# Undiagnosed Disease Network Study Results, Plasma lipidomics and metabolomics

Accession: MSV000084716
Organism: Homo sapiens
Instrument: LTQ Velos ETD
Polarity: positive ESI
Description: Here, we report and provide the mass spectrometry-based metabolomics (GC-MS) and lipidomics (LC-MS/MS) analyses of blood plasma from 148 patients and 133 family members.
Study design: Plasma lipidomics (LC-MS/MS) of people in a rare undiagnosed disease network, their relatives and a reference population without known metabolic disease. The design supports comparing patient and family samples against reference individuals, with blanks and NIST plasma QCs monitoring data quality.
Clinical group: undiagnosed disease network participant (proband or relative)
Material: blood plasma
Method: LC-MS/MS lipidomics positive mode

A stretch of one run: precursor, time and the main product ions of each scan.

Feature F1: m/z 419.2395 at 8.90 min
mz:360.8394 ab:100
mz:401.3409 ab:8
mz:359.8289 ab:5
mz:335.8315 ab:3
mz:377.8404 ab:2

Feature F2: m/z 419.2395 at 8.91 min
mz:401.2188 ab:100
mz:402.2487 ab:22
mz:383.2592 ab:14
mz:361.0267 ab:14
mz:359.2270 ab:13
mz:363.2397 ab:10
mz:331.2723 ab:7
mz:373.2025 ab:6
mz:275.2241 ab:6
mz:307.3715 ab:5

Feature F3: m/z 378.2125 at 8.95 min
mz:361.1880 ab:100
mz:99.0654 ab:81
mz:360.3007 ab:74
mz:141.1450 ab:52
mz:157.0137 ab:46
mz:113.1037 ab:43
mz:111.1280 ab:34
mz:123.0817 ab:32
mz:342.1530 ab:32
mz:101.1178 ab:31

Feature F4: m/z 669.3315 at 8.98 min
mz:613.2692 ab:100
mz:669.3307 ab:78
mz:369.1828 ab:61
mz:557.2067 ab:37
mz:313.1202 ab:14
mz:283.1097 ab:6
mz:181.0262 ab:5
mz:245.0938 ab:3
mz:339.1725 ab:2

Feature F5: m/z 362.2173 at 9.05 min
mz:345.1886 ab:100
mz:344.2698 ab:48
mz:99.0798 ab:27
mz:113.1007 ab:21
mz:97.1161 ab:17
mz:101.1207 ab:15
mz:327.2261 ab:15
mz:157.1519 ab:15
mz:115.0610 ab:14
mz:215.0918 ab:9

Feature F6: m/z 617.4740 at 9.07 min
mz:339.2529 ab:100
mz:337.2728 ab:42
mz:599.4695 ab:10
mz:557.3554 ab:5
mz:600.4855 ab:5
mz:487.3045 ab:3

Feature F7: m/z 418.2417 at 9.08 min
mz:360.8395 ab:100
mz:401.3420 ab:10
mz:285.2701 ab:7
mz:109.1012 ab:5
mz:123.0801 ab:5
mz:95.0852 ab:4
mz:123.1166 ab:4
mz:121.1012 ab:4
mz:283.2589 ab:3
mz:99.0443 ab:3

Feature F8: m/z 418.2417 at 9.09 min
mz:401.4260 ab:100
mz:402.2445 ab:16
mz:359.2258 ab:14
mz:400.7574 ab:11
mz:383.4172 ab:10
mz:363.3167 ab:9
mz:373.3111 ab:7
mz:361.0582 ab:7
mz:391.4437 ab:6
mz:321.3010 ab:6

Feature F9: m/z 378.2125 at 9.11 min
mz:360.3014 ab:100
mz:361.1986 ab:71
mz:157.0785 ab:38
mz:99.1184 ab:32
mz:113.0962 ab:30
mz:248.1940 ab:27
mz:343.2409 ab:18
mz:141.1170 ab:18
mz:123.1064 ab:16
mz:111.1146 ab:15

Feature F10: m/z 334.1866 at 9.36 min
mz:317.1404 ab:100
mz:316.2317 ab:52
mz:97.1282 ab:30
mz:113.0762 ab:28
mz:171.1487 ab:23
mz:215.2108 ab:22
mz:115.0547 ab:21
mz:299.2628 ab:20
mz:169.0905 ab:19
mz:157.0281 ab:18

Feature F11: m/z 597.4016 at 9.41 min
mz:219.1622 ab:100
mz:579.3976 ab:26
mz:580.3600 ab:24
mz:537.1052 ab:7
mz:524.3400 ab:5
mz:467.3035 ab:5
mz:523.4869 ab:3
mz:539.3373 ab:3
mz:561.5820 ab:3
mz:509.3775 ab:3

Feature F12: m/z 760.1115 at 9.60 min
mz:478.8661 ab:100
mz:701.0995 ab:40
mz:419.8528 ab:26
mz:640.0713 ab:15
mz:760.1145 ab:15
mz:642.0850 ab:13
mz:583.0734 ab:10
mz:360.8393 ab:5
mz:581.0584 ab:5
mz:580.0504 ab:4

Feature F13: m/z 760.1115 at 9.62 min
mz:640.1050 ab:100
mz:642.1104 ab:76
mz:701.1749 ab:47
mz:478.8544 ab:40
mz:700.1792 ab:16
mz:419.8470 ab:10
mz:509.1024 ab:8
mz:639.2131 ab:6
mz:741.4774 ab:6
mz:641.0946 ab:5

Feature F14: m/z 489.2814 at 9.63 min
mz:471.4215 ab:100
mz:472.2953 ab:33
mz:480.8817 ab:22
mz:431.3069 ab:21
mz:445.4371 ab:18
mz:470.7313 ab:18
mz:429.3049 ab:17
mz:401.1753 ab:14
mz:453.4502 ab:12
mz:359.3255 ab:7

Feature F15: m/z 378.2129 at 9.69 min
mz:361.3106 ab:100
mz:99.0701 ab:80
mz:97.1155 ab:66
mz:248.2026 ab:54
mz:157.1581 ab:53
mz:113.1252 ab:44
mz:141.0721 ab:36
mz:123.1606 ab:34
mz:111.1107 ab:34
mz:343.2906 ab:30

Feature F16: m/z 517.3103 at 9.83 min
mz:499.3158 ab:100
mz:500.2593 ab:28
mz:457.2233 ab:23
mz:293.1725 ab:21
mz:387.2658 ab:18
mz:481.3649 ab:17
mz:443.3262 ab:15
mz:459.2679 ab:11
mz:265.1823 ab:10
mz:482.3331 ab:9

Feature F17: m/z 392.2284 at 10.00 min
mz:375.1451 ab:100
mz:374.1527 ab:84
mz:113.0635 ab:30
mz:99.0696 ab:23
mz:157.0446 ab:22
mz:357.2596 ab:21
mz:280.2634 ab:20
mz:149.0491 ab:19
mz:97.0951 ab:18
mz:279.2508 ab:15

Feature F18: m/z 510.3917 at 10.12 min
mz:510.3853 ab:100
mz:493.3892 ab:36
mz:104.0838 ab:13
mz:492.4083 ab:13
mz:451.2641 ab:3
mz:184.0460 ab:3
mz:450.2617 ab:2
mz:491.3746 ab:2
mz:452.2503 ab:2
mz:449.1952 ab:1

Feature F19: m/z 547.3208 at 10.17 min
mz:529.4504 ab:100
mz:530.4677 ab:42
mz:528.4935 ab:40
mz:487.2692 ab:17
mz:417.3303 ab:16
mz:489.3295 ab:14
mz:511.4440 ab:13
mz:538.5191 ab:12
mz:503.4137 ab:10
mz:512.3160 ab:9

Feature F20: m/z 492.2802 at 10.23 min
mz:474.4520 ab:100
mz:475.3465 ab:53
mz:473.4628 ab:33
mz:362.2126 ab:29
mz:457.2798 ab:20
mz:432.1599 ab:20
mz:456.1958 ab:15
mz:113.0791 ab:14
mz:123.0068 ab:12
mz:433.3149 ab:11

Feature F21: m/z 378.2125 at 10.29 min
mz:360.2819 ab:100
mz:361.2432 ab:88
mz:99.0616 ab:52
mz:115.0856 ab:43
mz:157.0579 ab:42
mz:97.0778 ab:40
mz:123.0643 ab:34
mz:113.0733 ab:34
mz:343.2166 ab:29
mz:101.0821 ab:28

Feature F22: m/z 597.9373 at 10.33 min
mz:123.0424 ab:100
mz:181.0816 ab:67
mz:317.2097 ab:66
mz:209.0779 ab:56
mz:237.1108 ab:54
mz:316.1982 ab:51
mz:195.0998 ab:51
mz:431.8632 ab:44
mz:230.1503 ab:44
mz:191.9763 ab:43

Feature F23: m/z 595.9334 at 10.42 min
mz:577.4855 ab:100
mz:457.3515 ab:74
mz:181.0823 ab:72
mz:351.1804 ab:72
mz:195.0981 ab:69
mz:307.1491 ab:51
mz:251.1235 ab:48
mz:123.0406 ab:40
mz:171.1020 ab:40
mz:365.1922 ab:39

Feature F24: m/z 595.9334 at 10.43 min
mz:535.9725 ab:100
mz:577.5458 ab:64
mz:578.5403 ab:22
mz:535.2612 ab:15
mz:579.3895 ab:9
mz:465.3203 ab:8
mz:537.2988 ab:7
mz:507.4352 ab:5
mz:559.6199 ab:5
mz:351.2456 ab:5

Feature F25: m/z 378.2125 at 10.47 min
mz:360.2625 ab:100
mz:361.0956 ab:78
mz:115.1468 ab:50
mz:99.0660 ab:47
mz:248.1631 ab:36
mz:113.0453 ab:36
mz:97.1127 ab:35
mz:157.0814 ab:31
mz:123.1490 ab:26
mz:343.2557 ab:25

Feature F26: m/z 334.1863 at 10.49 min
mz:317.2071 ab:100
mz:316.1116 ab:46
mz:171.1534 ab:30
mz:97.0449 ab:26
mz:169.0992 ab:22
mz:101.0884 ab:22
mz:149.0797 ab:16
mz:115.1362 ab:16
mz:157.0797 ab:16
mz:109.1303 ab:15

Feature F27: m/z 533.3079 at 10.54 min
mz:515.4389 ab:100
mz:497.4691 ab:31
mz:524.7971 ab:13
mz:475.1139 ab:11
mz:473.3961 ab:11
mz:516.3778 ab:11
mz:403.3500 ab:8
mz:487.5781 ab:5
mz:445.2682 ab:5
mz:479.4407 ab:5

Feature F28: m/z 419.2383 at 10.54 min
mz:360.8392 ab:100
mz:401.3412 ab:6
mz:359.8298 ab:2
mz:109.1008 ab:2
mz:123.0803 ab:2
mz:321.2798 ab:2

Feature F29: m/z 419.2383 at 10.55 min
mz:401.3053 ab:100
mz:402.2230 ab:27
mz:363.1211 ab:24
mz:359.1470 ab:13
mz:361.0181 ab:10
mz:383.3492 ab:10
mz:375.2095 ab:10
mz:307.3775 ab:8
mz:293.2726 ab:8
mz:275.1827 ab:7

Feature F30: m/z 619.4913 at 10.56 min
mz:339.2483 ab:100
mz:386.9041 ab:13
mz:601.5243 ab:12
mz:489.2771 ab:5
mz:559.4008 ab:5
mz:600.8779 ab:4
mz:561.2556 ab:4
mz:602.4285 ab:3
mz:337.2030 ab:3
mz:543.3307 ab:2

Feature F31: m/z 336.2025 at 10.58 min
mz:318.2076 ab:100
mz:164.1071 ab:96
mz:318.2510 ab:85
mz:222.1498 ab:74
mz:123.0806 ab:70
mz:115.0744 ab:57
mz:178.0452 ab:54
mz:99.0438 ab:48
mz:124.1227 ab:39
mz:263.0190 ab:38

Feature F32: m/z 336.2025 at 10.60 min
mz:318.2200 ab:100
mz:319.2850 ab:32
mz:300.1856 ab:13
mz:123.0788 ab:12
mz:276.1801 ab:11
mz:222.2671 ab:10
mz:301.2850 ab:10
mz:278.2109 ab:9
mz:280.1210 ab:6
mz:206.1252 ab:6

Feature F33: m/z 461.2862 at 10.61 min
mz:443.3622 ab:100
mz:444.2693 ab:29
mz:401.1873 ab:15
mz:425.2956 ab:13
mz:289.2411 ab:9
mz:255.0917 ab:8
mz:403.2151 ab:8
mz:426.3198 ab:6
mz:415.4453 ab:6
mz:303.0645 ab:6

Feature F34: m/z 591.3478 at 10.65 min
mz:573.3443 ab:100
mz:574.4240 ab:37
mz:531.2849 ab:26
mz:461.2586 ab:22
mz:533.3138 ab:20
mz:555.4062 ab:12
mz:582.6899 ab:10
mz:547.1161 ab:10
mz:503.3710 ab:9
mz:403.3190 ab:8

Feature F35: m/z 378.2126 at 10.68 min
mz:360.3285 ab:100
mz:361.3109 ab:75
mz:115.0768 ab:56
mz:157.1142 ab:55
mz:99.0887 ab:54
mz:123.1421 ab:42
mz:113.1017 ab:39
mz:97.0747 ab:35
mz:248.2077 ab:26
mz:318.3963 ab:22

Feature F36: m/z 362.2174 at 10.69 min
mz:362.2216 ab:100
mz:345.1952 ab:97
mz:344.2428 ab:27
mz:99.0643 ab:22
mz:157.1380 ab:13
mz:327.2174 ab:13
mz:113.1509 ab:12
mz:123.0972 ab:8
mz:95.0387 ab:7
mz:305.3217 ab:7

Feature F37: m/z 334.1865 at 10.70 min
mz:317.1949 ab:100
mz:316.2791 ab:45
mz:97.1171 ab:34
mz:169.1456 ab:33
mz:171.1328 ab:27
mz:113.1191 ab:21
mz:115.0993 ab:21
mz:111.1460 ab:16
mz:298.7159 ab:15
mz:149.0745 ab:14

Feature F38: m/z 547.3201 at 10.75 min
mz:529.4912 ab:100
mz:528.5102 ab:30
mz:530.3246 ab:23
mz:487.2519 ab:17
mz:417.2752 ab:14
mz:511.4626 ab:9
mz:459.3504 ab:7
mz:489.3945 ab:6
mz:512.3589 ab:5
mz:485.5197 ab:4

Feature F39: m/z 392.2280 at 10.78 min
mz:374.1727 ab:100
mz:375.1997 ab:83
mz:149.0283 ab:36
mz:280.1400 ab:28
mz:113.1528 ab:27
mz:357.2733 ab:26
mz:279.0338 ab:24
mz:99.1366 ab:19
mz:149.9960 ab:18
mz:157.0929 ab:14

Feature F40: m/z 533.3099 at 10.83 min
mz:515.4753 ab:100
mz:497.4958 ab:33
mz:524.9059 ab:21
mz:516.3338 ab:15
mz:473.3115 ab:12
mz:475.2794 ab:12
mz:514.5568 ab:7
mz:403.2491 ab:7
mz:445.1492 ab:6
mz:417.3559 ab:6

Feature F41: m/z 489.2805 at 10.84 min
mz:471.3273 ab:100
mz:472.2088 ab:42
mz:480.8244 ab:40
mz:431.1427 ab:15
mz:453.3907 ab:12
mz:377.1184 ab:11
mz:470.5003 ab:11
mz:401.1857 ab:10
mz:359.2420 ab:9
mz:429.1824 ab:8

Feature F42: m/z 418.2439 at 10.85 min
mz:360.8393 ab:100
mz:95.0850 ab:4
mz:335.8305 ab:3
mz:109.1007 ab:3
mz:123.0806 ab:2
mz:359.8258 ab:2
mz:263.9021 ab:2
mz:123.1170 ab:2

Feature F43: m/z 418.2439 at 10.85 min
mz:401.3015 ab:100
mz:402.2226 ab:30
mz:361.0659 ab:29
mz:359.1754 ab:22
mz:363.1275 ab:18
mz:383.2438 ab:15
mz:373.2937 ab:13
mz:321.1700 ab:12
mz:275.0547 ab:11
mz:331.3378 ab:11

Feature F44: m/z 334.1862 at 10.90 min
mz:317.1744 ab:100
mz:316.2443 ab:54
mz:101.1369 ab:32
mz:115.1477 ab:28
mz:169.1033 ab:22
mz:113.1357 ab:18
mz:171.1710 ab:17
mz:299.2590 ab:17
mz:125.1564 ab:15
mz:157.1547 ab:15

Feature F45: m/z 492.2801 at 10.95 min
mz:474.3952 ab:100
mz:475.2614 ab:66
mz:362.1189 ab:35
mz:432.1706 ab:30
mz:473.3605 ab:24
mz:457.1931 ab:19
mz:123.0988 ab:16
mz:113.0279 ab:12
mz:156.9715 ab:12
mz:248.1877 ab:11

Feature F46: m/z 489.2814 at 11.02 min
mz:471.4016 ab:100
mz:480.8127 ab:44
mz:472.3545 ab:27
mz:470.3853 ab:18
mz:429.3197 ab:16
mz:445.1064 ab:14
mz:359.3040 ab:14
mz:453.4026 ab:12
mz:431.3474 ab:12
mz:401.2036 ab:11

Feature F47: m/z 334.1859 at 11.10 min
mz:317.1779 ab:100
mz:316.2451 ab:73
mz:101.0789 ab:41
mz:171.1045 ab:26
mz:169.1029 ab:25
mz:157.1331 ab:25
mz:99.0733 ab:21
mz:215.1238 ab:20
mz:299.1568 ab:18
mz:274.1707 ab:16

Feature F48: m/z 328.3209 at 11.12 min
mz:311.3119 ab:100
mz:310.3494 ab:16

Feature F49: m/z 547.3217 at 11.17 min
mz:529.4503 ab:100
mz:528.5732 ab:32
mz:530.3001 ab:31
mz:487.2183 ab:20
mz:417.2588 ab:19
mz:489.3297 ab:12
mz:511.4780 ab:10
mz:459.2966 ab:9
mz:512.3016 ab:7
mz:503.4573 ab:7

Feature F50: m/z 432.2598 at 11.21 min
mz:415.2488 ab:100
mz:416.2622 ab:51
mz:373.2582 ab:14
mz:397.3735 ab:12
mz:345.2437 ab:12
mz:375.2015 ab:10
mz:313.3127 ab:9
mz:321.0620 ab:8
mz:311.2966 ab:6
mz:392.4525 ab:6

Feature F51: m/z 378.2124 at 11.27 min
mz:361.2003 ab:100
mz:360.2119 ab:99
mz:157.0052 ab:46
mz:99.1283 ab:39
mz:97.0946 ab:39
mz:115.0300 ab:35
mz:248.1154 ab:34
mz:113.0519 ab:25
mz:343.2013 ab:24
mz:101.0691 ab:21

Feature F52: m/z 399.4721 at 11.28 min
mz:199.0732 ab:100
mz:299.1624 ab:35
mz:143.0106 ab:13
mz:101.0960 ab:10
mz:123.0419 ab:8
mz:267.1204 ab:8
mz:381.3174 ab:5
mz:243.1001 ab:5
mz:181.0840 ab:5
mz:137.0579 ab:5

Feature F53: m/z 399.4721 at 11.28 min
mz:299.1498 ab:100
mz:199.0962 ab:17
mz:381.3024 ab:11
mz:311.3715 ab:8
mz:339.1392 ab:3
mz:353.3553 ab:3
mz:267.1389 ab:3
mz:255.2818 ab:3
mz:225.1130 ab:2
mz:382.3810 ab:2

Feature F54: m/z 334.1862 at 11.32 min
mz:317.1562 ab:100
mz:316.2302 ab:78
mz:171.1082 ab:35
mz:299.2215 ab:35
mz:169.1045 ab:30
mz:101.0610 ab:24
mz:113.0908 ab:23
mz:149.1065 ab:22
mz:99.0061 ab:21
mz:157.1066 ab:19

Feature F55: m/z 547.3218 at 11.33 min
mz:529.4902 ab:100
mz:528.5918 ab:26
mz:530.3770 ab:21
mz:487.2964 ab:16
mz:417.2976 ab:12
mz:489.3248 ab:11
mz:511.4978 ab:8
mz:459.3481 ab:8
mz:503.4723 ab:7
mz:473.3248 ab:5

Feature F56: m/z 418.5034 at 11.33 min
mz:376.4561 ab:100
mz:377.4584 ab:20
mz:99.0438 ab:11
mz:358.8435 ab:8
mz:97.0643 ab:8
mz:113.0593 ab:7
mz:115.0750 ab:4
mz:123.0799 ab:4
mz:111.0800 ab:4
mz:313.8916 ab:4

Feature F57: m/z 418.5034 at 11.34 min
mz:401.2223 ab:100
mz:359.4357 ab:60
mz:400.3045 ab:31
mz:383.1121 ab:26
mz:377.4457 ab:20
mz:157.0389 ab:11
mz:97.0827 ab:9
mz:341.2314 ab:8
mz:331.2831 ab:7
mz:357.4083 ab:7

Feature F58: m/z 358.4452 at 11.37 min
mz:317.8414 ab:100
mz:158.1912 ab:68
mz:274.1664 ab:57
mz:181.2347 ab:56
mz:234.8202 ab:55
mz:209.8536 ab:54
mz:339.1358 ab:54
mz:234.8074 ab:50
mz:111.9000 ab:49

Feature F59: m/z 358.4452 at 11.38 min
mz:341.1885 ab:100
mz:340.2873 ab:42
mz:323.2080 ab:13
mz:313.1868 ab:13
mz:299.1237 ab:12
mz:298.2684 ab:10
mz:271.1434 ab:9
mz:316.2309 ab:8
mz:255.2608 ab:7
mz:208.8590 ab:6

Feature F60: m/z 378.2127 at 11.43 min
mz:360.2131 ab:100
mz:361.2054 ab:99
mz:99.0569 ab:63
mz:97.0484 ab:52
mz:115.0275 ab:48
mz:157.1141 ab:32
mz:123.1112 ab:32
mz:248.1483 ab:32
mz:113.0773 ab:25
mz:343.3006 ab:25

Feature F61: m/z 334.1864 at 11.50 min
mz:317.2095 ab:100
mz:316.2651 ab:68
mz:97.0324 ab:32
mz:167.1846 ab:30
mz:171.0857 ab:28
mz:101.1109 ab:28
mz:169.1808 ab:28
mz:115.0114 ab:26
mz:109.1236 ab:24
mz:113.0970 ab:23

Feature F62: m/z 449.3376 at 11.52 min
mz:431.3633 ab:100
mz:389.2534 ab:27
mz:432.2776 ab:22
mz:361.3598 ab:16
mz:319.2571 ab:15
mz:391.3196 ab:12
mz:413.2921 ab:12
mz:403.3419 ab:12
mz:405.4333 ab:10
mz:335.2639 ab:9

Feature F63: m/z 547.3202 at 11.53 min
mz:529.4937 ab:100
mz:530.3243 ab:23
mz:528.4861 ab:18
mz:487.2736 ab:15
mz:417.3849 ab:10
mz:489.3423 ab:8
mz:511.4747 ab:7
mz:459.4531 ab:7
mz:512.3686 ab:6
mz:503.4788 ab:6

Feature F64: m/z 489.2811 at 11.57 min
mz:317.1060 ab:100
mz:335.1168 ab:98
mz:204.9815 ab:35
mz:471.4197 ab:21
mz:330.2443 ab:21
mz:222.9919 ab:19
mz:123.0417 ab:14
mz:97.0639 ab:12
mz:104.9928 ab:9
mz:123.0803 ab:9

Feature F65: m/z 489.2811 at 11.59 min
mz:471.4028 ab:100
mz:377.1256 ab:46
mz:317.1096 ab:35
mz:480.8449 ab:31
mz:472.2584 ab:31
mz:429.3098 ab:18
mz:401.2530 ab:16
mz:453.3115 ab:15
mz:359.2389 ab:13
mz:431.3461 ab:10

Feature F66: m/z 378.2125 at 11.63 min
mz:360.3448 ab:100
mz:99.0474 ab:100
mz:361.2096 ab:87
mz:157.1692 ab:64
mz:97.0573 ab:51
mz:248.1191 ab:50
mz:113.0555 ab:43
mz:101.0422 ab:43
mz:123.1271 ab:35
mz:111.1316 ab:35

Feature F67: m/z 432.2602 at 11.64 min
mz:415.3568 ab:100
mz:416.2319 ab:76
mz:373.1353 ab:18
mz:414.6790 ab:13
mz:320.9971 ab:11
mz:375.2303 ab:10
mz:387.2709 ab:8
mz:397.3642 ab:8
mz:323.1400 ab:7
mz:389.2635 ab:7

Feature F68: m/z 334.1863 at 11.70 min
mz:317.1234 ab:100
mz:316.1616 ab:46
mz:101.0507 ab:24
mz:97.0732 ab:23
mz:149.1292 ab:22
mz:215.0468 ab:21
mz:115.0603 ab:21
mz:113.0483 ab:18
mz:299.1405 ab:17
mz:109.1309 ab:16

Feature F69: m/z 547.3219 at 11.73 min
mz:529.4957 ab:100
mz:530.3249 ab:18
mz:528.6248 ab:15
mz:511.4341 ab:13
mz:417.3016 ab:12
mz:487.1951 ab:10
mz:489.2856 ab:10
mz:459.1173 ab:8
mz:512.3229 ab:6
mz:501.4350 ab:5

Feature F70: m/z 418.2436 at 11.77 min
mz:360.8394 ab:100
mz:123.0808 ab:5
mz:109.1006 ab:4
mz:335.8309 ab:4
mz:99.0438 ab:4
mz:123.1167 ab:3
mz:390.1360 ab:3
mz:242.7428 ab:3
mz:95.0859 ab:3
mz:161.8165 ab:3

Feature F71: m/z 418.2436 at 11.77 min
mz:401.3222 ab:100
mz:402.2489 ab:28
mz:363.2609 ab:15
mz:383.4042 ab:11
mz:361.3034 ab:10
mz:275.2188 ab:9
mz:359.3890 ab:9
mz:375.3286 ab:8
mz:195.2298 ab:8
mz:293.2174 ab:7

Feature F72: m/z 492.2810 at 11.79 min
mz:474.3600 ab:100
mz:475.3206 ab:74
mz:362.2265 ab:36
mz:473.3410 ab:29
mz:432.2680 ab:25
mz:457.3421 ab:21
mz:123.1126 ab:21
mz:484.0067 ab:19
mz:157.0270 ab:16
mz:113.0752 ab:13

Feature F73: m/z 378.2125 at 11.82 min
mz:360.3273 ab:100
mz:361.1746 ab:40
mz:248.1664 ab:33
mz:157.1286 ab:31
mz:97.1298 ab:31
mz:111.1335 ab:25
mz:113.0631 ab:24
mz:343.3170 ab:19
mz:141.0031 ab:19
mz:101.0642 ab:19

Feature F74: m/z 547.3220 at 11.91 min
mz:529.4891 ab:100
mz:530.3277 ab:20
mz:528.6318 ab:19
mz:417.3420 ab:12
mz:487.1436 ab:11
mz:459.4208 ab:9
mz:489.3455 ab:8
mz:512.3126 ab:6
mz:511.4608 ab:6
mz:538.4902 ab:4

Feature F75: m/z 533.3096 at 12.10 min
mz:515.4677 ab:100
mz:497.4566 ab:31
mz:524.7432 ab:28
mz:516.3401 ab:25
mz:403.3177 ab:21
mz:473.4704 ab:17
mz:475.0952 ab:16
mz:514.7091 ab:10
mz:417.2094 ab:8
mz:498.3267 ab:8

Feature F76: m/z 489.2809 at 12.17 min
mz:471.3139 ab:100
mz:377.1039 ab:42
mz:472.2447 ab:38
mz:480.8856 ab:35
mz:317.1732 ab:22
mz:429.1467 ab:15
mz:431.2041 ab:11
mz:401.3307 ab:11
mz:453.3226 ab:10
mz:359.2867 ab:9

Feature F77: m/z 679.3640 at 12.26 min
mz:661.6323 ab:100
mz:619.4623 ab:73
mz:662.5800 ab:64
mz:549.5361 ab:53
mz:439.2948 ab:46
mz:616.1872 ab:37
mz:363.2263 ab:37
mz:421.2765 ab:36
mz:379.0261 ab:35
mz:519.3484 ab:34

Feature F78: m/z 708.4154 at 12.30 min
mz:621.4972 ab:100
mz:673.5233 ab:43
mz:691.5089 ab:34
mz:578.4487 ab:30
mz:690.5588 ab:27
mz:620.7845 ab:23
mz:563.9100 ab:18
mz:520.5155 ab:17
mz:367.3274 ab:13
mz:604.3939 ab:12

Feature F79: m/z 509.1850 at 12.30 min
mz:453.1177 ab:100
mz:223.0488 ab:12
mz:279.1104 ab:8
mz:397.0837 ab:4

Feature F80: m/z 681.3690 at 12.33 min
mz:622.3165 ab:100
mz:621.3395 ab:46
mz:663.3561 ab:32
mz:262.1823 ab:24
mz:500.4910 ab:19
mz:551.3309 ab:14
mz:518.5694 ab:14
mz:664.0048 ab:10
mz:519.5082 ab:10
mz:501.4471 ab:9

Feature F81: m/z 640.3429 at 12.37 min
mz:623.4251 ab:100
mz:584.3467 ab:20
mz:622.4283 ab:14
mz:433.1978 ab:10
mz:434.1003 ab:9
mz:283.3151 ab:7
mz:605.4302 ab:6
mz:510.1654 ab:5
mz:582.3466 ab:4
mz:341.2458 ab:4

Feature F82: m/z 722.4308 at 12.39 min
mz:705.5183 ab:100
mz:704.5820 ab:35
mz:687.4901 ab:15
mz:661.5333 ab:13
mz:592.5039 ab:12
mz:662.5342 ab:12
mz:686.4284 ab:11
mz:663.4315 ab:10
mz:621.4387 ab:8
mz:624.4586 ab:8

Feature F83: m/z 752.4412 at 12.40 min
mz:735.3627 ab:100
mz:734.4433 ab:77
mz:692.3911 ab:48
mz:622.4380 ab:30
mz:694.4780 ab:24
mz:621.3296 ab:22
mz:693.1365 ab:21
mz:508.4246 ab:21
mz:664.6024 ab:20
mz:733.5673 ab:20

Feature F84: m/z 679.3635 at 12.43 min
mz:662.5051 ab:100
mz:549.2490 ab:72
mz:661.3033 ab:56
mz:619.4136 ab:55
mz:605.5207 ab:32
mz:449.4075 ab:25
mz:505.4767 ab:23
mz:463.2913 ab:21
mz:603.7110 ab:19
mz:634.8931 ab:18

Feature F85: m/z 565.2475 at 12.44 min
mz:509.1732 ab:100
mz:335.1480 ab:16
mz:271.2661 ab:10
mz:453.0855 ab:6
mz:241.1932 ab:5
mz:547.2116 ab:4
mz:279.2053 ab:4
mz:215.1560 ab:4

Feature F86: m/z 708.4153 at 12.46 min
mz:690.4089 ab:100
mz:673.5565 ab:77
mz:691.5212 ab:75
mz:578.3670 ab:68
mz:621.5725 ab:62
mz:648.5214 ab:54
mz:520.3636 ab:45
mz:650.6007 ab:38
mz:678.4794 ab:34
mz:663.6564 ab:28

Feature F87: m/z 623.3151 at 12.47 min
mz:623.3167 ab:100
mz:434.1573 ab:63
mz:433.1541 ab:43
mz:435.1601 ab:15
mz:147.1170 ab:9
mz:244.9976 ab:9
mz:378.0950 ab:7
mz:377.0918 ab:7
mz:295.1093 ab:5
mz:296.1139 ab:4

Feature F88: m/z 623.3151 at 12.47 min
mz:567.2466 ab:100
mz:566.3137 ab:36
mz:511.2012 ab:27
mz:510.2391 ab:15
mz:272.2163 ab:10
mz:336.2060 ab:10
mz:337.1833 ab:8
mz:271.2004 ab:7
mz:335.1742 ab:7
mz:565.4141 ab:6

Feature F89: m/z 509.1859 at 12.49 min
mz:453.1452 ab:100
mz:223.0119 ab:14
mz:491.3900 ab:14
mz:279.1863 ab:9
mz:397.0727 ab:8
mz:449.3050 ab:6
mz:490.7199 ab:4
mz:379.2995 ab:3
mz:265.2212 ab:2
mz:451.2961 ab:2

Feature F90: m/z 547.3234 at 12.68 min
mz:529.4711 ab:100
mz:530.3458 ab:46
mz:417.3155 ab:18
mz:489.1537 ab:17
mz:487.3732 ab:15
mz:528.5314 ab:14
mz:511.3572 ab:11
mz:512.3696 ab:9
mz:459.3580 ab:7
mz:485.4238 ab:7

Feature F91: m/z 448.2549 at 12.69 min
mz:431.2418 ab:100
mz:430.3668 ab:54
mz:169.0745 ab:30
mz:318.2560 ab:30
mz:413.3150 ab:26
mz:141.1255 ab:21
mz:115.1332 ab:20
mz:290.1803 ab:18
mz:99.1387 ab:18
mz:157.0666 ab:16

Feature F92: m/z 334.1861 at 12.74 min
mz:317.1582 ab:100
mz:316.2162 ab:77
mz:169.1579 ab:39
mz:170.9970 ab:37
mz:109.0979 ab:37
mz:149.0079 ab:36
mz:97.0566 ab:34
mz:115.0923 ab:33
mz:99.0881 ab:32
mz:113.1161 ab:31

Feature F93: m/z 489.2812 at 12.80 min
mz:433.2475 ab:100
mz:471.3782 ab:70
mz:480.8297 ab:39
mz:377.1664 ab:30
mz:472.3066 ab:28
mz:453.4161 ab:13
mz:429.2649 ab:12
mz:317.0022 ab:10
mz:431.2495 ab:10
mz:359.1888 ab:8

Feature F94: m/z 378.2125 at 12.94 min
mz:360.2892 ab:100
mz:361.2443 ab:93
mz:99.1200 ab:61
mz:123.1505 ab:42
mz:157.0895 ab:38
mz:113.1519 ab:38
mz:101.1395 ab:37
mz:248.2138 ab:33
mz:141.1178 ab:28
mz:343.2942 ab:25

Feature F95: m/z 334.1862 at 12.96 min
mz:316.2481 ab:100
mz:317.1574 ab:83
mz:97.0638 ab:28
mz:171.2164 ab:27
mz:101.1138 ab:24
mz:111.1526 ab:19
mz:169.1721 ab:19
mz:149.0882 ab:15
mz:123.1542 ab:13
mz:157.0149 ab:13

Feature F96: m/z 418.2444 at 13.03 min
mz:360.8398 ab:100
mz:149.0236 ab:12
mz:335.8307 ab:4

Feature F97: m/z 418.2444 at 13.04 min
mz:401.2982 ab:100
mz:275.0647 ab:60
mz:293.1809 ab:43
mz:402.3025 ab:23
mz:359.2998 ab:21
mz:361.1317 ab:17
mz:331.2304 ab:13
mz:363.2642 ab:13
mz:261.1423 ab:10
mz:373.3133 ab:8

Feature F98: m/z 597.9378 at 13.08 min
mz:581.3924 ab:100
mz:580.3752 ab:75
mz:537.6342 ab:73
mz:317.1498 ab:41
mz:579.3298 ab:33
mz:295.2021 ab:15
mz:563.2998 ab:13
mz:311.2618 ab:13
mz:523.1384 ab:12
mz:318.1274 ab:12

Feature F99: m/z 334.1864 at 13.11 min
mz:317.2286 ab:100
mz:316.1982 ab:95
mz:101.0194 ab:49
mz:169.1330 ab:30
mz:113.1138 ab:22
mz:274.1118 ab:21
mz:99.0530 ab:19
mz:167.1419 ab:19
mz:97.1293 ab:17
mz:109.1149 ab:16

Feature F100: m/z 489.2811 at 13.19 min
mz:471.2235 ab:100
mz:472.1992 ab:41
mz:480.8184 ab:39
mz:377.1767 ab:17
mz:431.3223 ab:16
mz:429.3082 ab:14
mz:401.1513 ab:13
mz:317.0855 ab:10
mz:454.3569 ab:9
mz:359.2038 ab:9
